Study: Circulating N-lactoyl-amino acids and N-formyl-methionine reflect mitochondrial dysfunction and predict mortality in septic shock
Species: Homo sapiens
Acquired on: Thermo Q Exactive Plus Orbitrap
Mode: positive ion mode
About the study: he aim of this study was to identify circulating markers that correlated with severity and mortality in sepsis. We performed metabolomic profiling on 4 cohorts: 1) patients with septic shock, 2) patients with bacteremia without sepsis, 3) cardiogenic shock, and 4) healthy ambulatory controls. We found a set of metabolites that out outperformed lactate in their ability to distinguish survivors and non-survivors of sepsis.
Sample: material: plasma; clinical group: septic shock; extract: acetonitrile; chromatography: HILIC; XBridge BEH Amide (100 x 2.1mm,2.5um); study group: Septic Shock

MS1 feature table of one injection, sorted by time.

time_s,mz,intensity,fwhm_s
142,141.018,5.8e4,23
142,548.274,4.4e4,12
142,339.134,4.4e4,7
143,416.316,1.2e6,35
143,315.236,9.4e5,28
143,195.138,8.1e5,23
143,317.252,5.7e5,28
143,175.047,3.5e5,11
143,502.292,3.2e5,25
143,194.081,2.7e5,14
143,177.112,2.3e5,14
143,454.292,1.8e5,26
143,338.232,1.7e5,26
143,162.055,1.6e5,14
143,223.105,1.2e5,16
143,543.379,1.1e5,22
143,411.123,1.0e5,23
143,481.312,7.6e4,24
143,94.065,6.7e4,16
143,147.077,6.1e4,8
143,119.086,5.9e4,84
143,235.174,5.7e4,10
143,764.317,4.5e4,16
143,329.005,4.3e4,52
145,386.181,4.7e5,28
145,478.293,3.4e5,28
145,310.111,2.1e5,24
145,111.044,1.8e5,34
145,250.126,1.7e5,22
145,493.168,1.5e5,21
145,148.097,1.2e5,11
145,189.127,1.1e5,22
145,199.094,1.1e5,12
145,137.046,9.2e4,11
145,504.307,6.5e4,24
145,131.049,6.1e4,23
145,153.091,4.9e4,35
145,578.405,4.8e4,21
146,112.051,1.5e5,11
146,104.992,1.4e5,19
146,251.077,1.3e5,9
146,134.081,6.9e4,10
146,499.228,5.0e4,7
146,182.078,4.3e4,9
147,129.066,2.5e5,9
147,488.213,7.3e4,25
147,202.107,7.3e4,10
147,133.065,6.7e4,35
148,86.060,9.7e5,17
148,145.097,6.9e5,11
148,128.071,1.6e5,12
148,175.112,1.4e5,40
148,109.032,9.3e4,7
150,383.243,1.1e5,14
150,129.102,4.4e4,11
152,574.316,7.3e4,7
152,388.306,6.6e4,27
152,476.348,6.1e4,7
152,203.150,5.2e4,10
153,167.079,9.9e5,9
153,312.217,8.8e5,23
153,302.233,2.6e5,24
153,386.290,1.8e5,34
153,126.066,1.2e5,14
153,96.044,1.1e5,14
153,230.140,7.1e4,81
153,183.053,6.8e4,9
153,336.216,5.4e4,27
153,208.097,5.0e4,27
153,431.202,5.0e4,12
153,270.031,4.9e4,15
154,86.096,2.0e5,87
154,382.259,5.8e4,36
157,102.066,4.3e5,11
157,305.157,3.0e5,12
157,188.014,5.2e4,7
157,208.154,4.8e4,11
158,172.040,6.9e5,10
158,150.058,4.4e5,12
158,533.325,1.2e5,33
158,291.251,6.2e4,15
158,113.071,5.9e4,17
158,283.175,5.2e4,13
158,249.149,5.1e4,23
161,407.110,6.8e4,29
161,489.266,4.7e4,22
162,507.166,4.2e5,32
162,490.139,3.4e5,30
162,211.119,2.3e5,12
162,384.274,2.2e5,33
162,391.136,1.3e5,35
162,289.141,8.8e4,23
162,330.228,7.0e4,24
162,180.088,6.4e4,13
162,160.043,5.3e4,29
162,90.037,4.6e4,13
162,166.050,4.4e4,18
163,167.093,3.6e5,15
163,300.217,1.4e5,22
163,516.299,1.1e5,32
163,528.095,9.0e4,29
163,470.287,4.7e4,22
163,203.035,4.6e4,13
163,171.113,4.5e4,15
164,293.242,2.3e5,21
164,314.141,1.6e5,40
164,312.126,1.5e5,41
164,291.219,1.3e5,19
164,85.028,1.1e5,9
164,267.078,9.8e4,12
164,290.223,6.0e4,21
164,329.218,5.8e4,29
165,785.296,1.1e5,21
165,312.207,7.3e4,22
165,290.230,6.3e4,21
167,116.071,2.9e5,16
167,158.081,1.1e5,13
167,245.096,8.9e4,12
168,128.082,8.8e5,10
168,102.055,4.5e5,10
168,235.119,3.2e5,13
168,142.061,2.7e5,13
168,334.131,2.5e5,19
168,85.028,1.3e5,11
168,194.130,1.1e5,28
168,87.055,4.6e4,55
168,498.288,4.2e4,28
169,271.165,5.5e5,29
169,559.374,2.0e5,17
169,248.168,1.5e5,17
169,309.121,1.3e5,27
169,146.081,9.3e4,11
169,538.281,6.8e4,27
169,786.300,5.0e4,24
170,293.147,8.0e5,27
170,415.134,7.0e5,30
170,431.108,1.9e5,33
170,137.046,1.6e5,12
170,132.987,1.6e5,12
170,488.277,1.5e5,33
170,134.081,1.2e5,11
170,807.278,1.1e5,17
170,189.055,1.1e5,11
170,234.085,6.8e4,11
170,212.103,6.6e4,12
170,135.997,5.9e4,12
170,265.116,5.8e4,40
170,842.466,5.6e4,28
170,881.755,5.3e4,38
170,468.351,5.0e4,33
170,127.039,4.9e4,21
170,229.144,4.6e4,18
172,137.032,1.2e6,10
172,450.321,9.5e5,34
172,432.311,7.0e5,35
172,358.259,3.7e5,24
172,167.074,3.6e5,11
172,512.121,3.0e5,25
172,140.082,1.7e5,15
172,131.045,7.7e4,8
172,173.103,5.9e4,10
172,305.110,5.2e4,19
172,246.206,5.0e4,10
172,392.288,4.4e4,65
173,472.303,6.7e5,27
173,198.062,2.2e5,11
173,360.274,2.0e5,26
173,153.006,1.1e5,10
173,132.077,6.0e4,8
173,297.167,5.9e4,21
173,160.108,4.7e4,10
174,554.312,1.0e6,19
174,105.066,1.4e5,11
174,415.303,1.2e5,38
174,565.302,5.3e4,17
174,619.381,4.8e4,23
175,118.065,9.6e5,22
175,585.264,7.4e4,23
175,489.281,5.5e4,27
176,451.325,2.7e5,34
176,143.082,1.3e5,16
176,162.055,1.3e5,22
176,356.243,1.3e5,28
176,555.816,8.3e4,15
176,315.134,7.7e4,29
176,367.336,5.9e4,29
176,375.098,4.6e4,41
176,77.038,4.5e4,19
176,501.389,4.2e4,27
178,414.300,4.2e5,38
178,202.047,1.9e5,18
178,467.348,1.7e5,34
178,166.072,1.0e5,11
178,235.133,9.7e4,17
178,743.292,6.0e4,22
178,187.108,5.9e4,12
178,295.152,5.9e4,17
178,289.071,5.8e4,22
178,110.071,5.0e4,58
178,100.039,4.9e4,16
